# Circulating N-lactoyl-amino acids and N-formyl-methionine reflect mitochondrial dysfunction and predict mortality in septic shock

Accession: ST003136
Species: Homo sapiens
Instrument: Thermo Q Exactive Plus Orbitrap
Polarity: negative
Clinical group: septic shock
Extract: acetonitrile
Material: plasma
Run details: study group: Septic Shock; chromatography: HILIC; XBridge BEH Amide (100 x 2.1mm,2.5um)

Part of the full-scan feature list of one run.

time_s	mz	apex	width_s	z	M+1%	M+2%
373	122.022	2.0e6	31	-	-	-
374	154.062	1.0e7	6	-	-	-
374	246.981	3.1e6	20	1	7	-
374	94.981	3.0e6	3	-	-	-
374	83.025	2.2e6	5	-	-	-
374	155.002	1.8e6	28	-	-	-
375	193.035	3.0e6	6	-	-	-
378	179.056	6.0e7	5	1	7	1
378	239.077	3.5e7	5	1	9	2
378	145.062	4.7e6	11	1	6	-
378	161.046	2.7e6	6	1	5	-
378	222.062	2.2e6	5	1	9	-
378	135.030	1.8e6	16	-	-	-
378	131.046	1.5e6	9	-	-	-
378	215.033	1.5e6	6	1	7	33
379	195.051	3.7e6	15	1	6	2
379	417.038	2.5e6	6	1	22	12
380	313.053	6.3e7	5	1	20	13
380	133.014	2.0e7	7	1	4	1
380	335.035	1.3e7	6	1	19	12
380	156.023	1.3e7	5	2	14	-
380	291.084	4.4e6	5	1	10	-
380	89.025	3.8e6	6	1	4	-
380	343.995	3.8e6	5	1	11	-
380	315.042	3.7e6	6	1	11	-
380	147.030	3.0e6	7	1	6	-
380	136.033	2.7e6	7	1	5	-
380	173.009	1.9e6	8	1	7	-
380	157.022	1.8e6	6	2	11	-
384	112.937	2.4e6	5	-	-	-
385	89.025	3.3e6	20	-	-	-
390	112.937	8.3e6	4	-	-	-
390	291.084	2.8e6	5	1	10	-
391	96.963	1.8e6	5	-	-	-
392	194.927	1.8e8	6	1	0	9
392	216.909	1.0e7	6	-	-	-
392	118.942	3.5e6	8	-	-	-
392	176.917	3.3e6	6	-	-	-
392	97.960	3.0e6	5	-	-	-
392	195.927	3.0e6	6	-	-	-
392	336.859	2.4e6	6	-	-	-
392	178.963	1.5e6	5	-	-	-
392	79.957	1.5e6	5	-	-	-
393	96.960	3.7e8	5	1	0	5
397	129.019	1.8e6	5	1	6	-
399	389.051	5.9e7	5	1	11	3
400	145.038	1.5e7	6	1	2	-
400	313.065	6.0e6	7	1	11	-
400	605.157	2.2e6	5	1	19	-
402	291.084	1.3e9	6	1	11	2
402	583.174	6.1e6	6	1	24	6
402	72.772	3.7e6	6	-	-	-
402	123.043	2.9e6	7	-	-	-
402	247.094	2.6e6	6	1	13	-
402	273.073	2.6e6	6	1	9	-
402	913.212	2.1e6	5	1	38	-
402	145.540	1.7e6	6	-	-	-
403	329.031	1.4e8	6	1	10	1
403	164.012	1.0e8	5	2	11	-
403	621.121	1.5e7	5	1	25	6
403	659.068	4.1e6	5	1	25	5
403	333.023	3.2e6	6	-	-	-
403	329.532	2.9e6	3	-	-	-
403	166.008	2.5e6	5	-	-	-
404	351.012	1.9e6	6	-	-	-
405	89.025	3.7e6	8	-	-	-
410	191.020	1.1e8	25	1	7	1
410	111.009	6.3e6	25	1	5	1
410	173.009	2.3e6	24	1	7	2
422	343.995	7.2e6	31	1	11	2
425	239.017	1.9e6	26	1	6	9
426	89.025	3.1e6	12	-	-	-
431	221.060	2.0e6	12	1	9	5
435	133.014	3.6e6	98	-	-	-
436	89.025	3.1e6	25	-	-	-
455	141.017	3.5e6	46	-	-	-
470	172.958	1.5e6	22	-	-	-
474	96.970	2.2e6	83	-	-	-
484	89.025	2.7e6	27	-	-	-
484	173.104	2.1e6	15	1	7	-
484	172.958	2.0e6	23	-	-	-
488	131.083	2.9e6	18	-	-	-
490	145.098	1.2e7	12	1	0	-
510	141.017	2.5e6	49	-	-	-
520	96.970	2.1e6	148	-	-	-
527	89.025	2.7e6	6	-	-	-
539	315.042	2.0e6	238	-	-	-
550	343.995	2.1e7	61	1	12	2
550	89.025	2.8e6	18	-	-	-
560	89.025	2.6e6	23	-	-	-
563	141.017	2.2e6	20	-	-	-
569	172.958	2.1e6	72	-	-	-
577	172.958	2.3e6	6	-	-	-
577	141.017	2.3e6	9	-	-	-
578	89.025	2.5e6	4	-	-	-
583	89.025	2.5e6	8	-	-	-
585	172.958	2.6e6	8	-	-	-
587	141.017	2.3e6	17	-	-	-
592	172.958	2.8e6	9	-	-	-
620	172.958	3.5e6	27	-	-	-
623	89.025	2.3e6	6	-	-	-
627	89.025	2.5e6	20	-	-	-
631	141.017	2.6e6	58	-	-	-
642	172.958	3.8e6	10	-	-	-
646	172.958	3.5e6	10	-	-	-
647	89.025	2.3e6	7	-	-	-
661	172.958	3.7e6	12	-	-	-
664	141.017	2.5e6	12	-	-	-
664	96.970	1.7e6	146	-	-	-
665	89.025	2.4e6	14	-	-	-
668	89.025	2.4e6	8	-	-	-
669	141.017	2.5e6	20	-	-	-
672	172.958	3.7e6	8	-	-	-
674	89.025	2.3e6	8	-	-	-
682	172.958	3.8e6	25	-	-	-
682	89.025	2.4e6	16	-	-	-
689	141.017	2.4e6	25	-	-	-
700	172.958	3.8e6	12	-	-	-
703	89.025	2.4e6	13	-	-	-
712	172.958	3.8e6	8	1	0	-
712	89.025	2.3e6	4	-	-	-
722	89.025	2.4e6	20	-	-	-
730	172.958	3.9e6	35	-	-	-
734	89.025	2.2e6	13	-	-	-
752	89.025	2.2e6	18	-	-	-
758	172.958	4.0e6	7	-	-	-
772	172.958	4.3e6	14	-	-	-
785	172.958	4.7e6	16	1	0	-
789	89.025	2.1e6	18	-	-	-
806	172.958	5.5e6	18	-	-	-
814	89.025	2.1e6	30	-	-	-
815	172.958	5.6e6	12	1	0	-
823	89.025	2.1e6	8	-	-	-
830	89.025	2.0e6	22	-	-	-
855	255.233	1.5e6	5	1	16	-
857	172.958	8.5e6	41	-	-	-
859	141.017	2.2e6	48	-	-	-
859	116.929	1.5e6	9	-	-	-
864	172.958	8.6e6	5	-	-	-
864	141.017	2.3e6	5	-	-	-
870	94.981	1.6e6	17	-	-	-
872	172.958	9.0e6	12	-	-	-
879	94.981	2.1e6	9	-	-	-
886	172.958	9.2e6	34	-	-	-
889	94.981	2.6e6	9	-	-	-
894	94.981	2.5e6	5	-	-	-
913	94.981	3.5e6	20	-	-	-
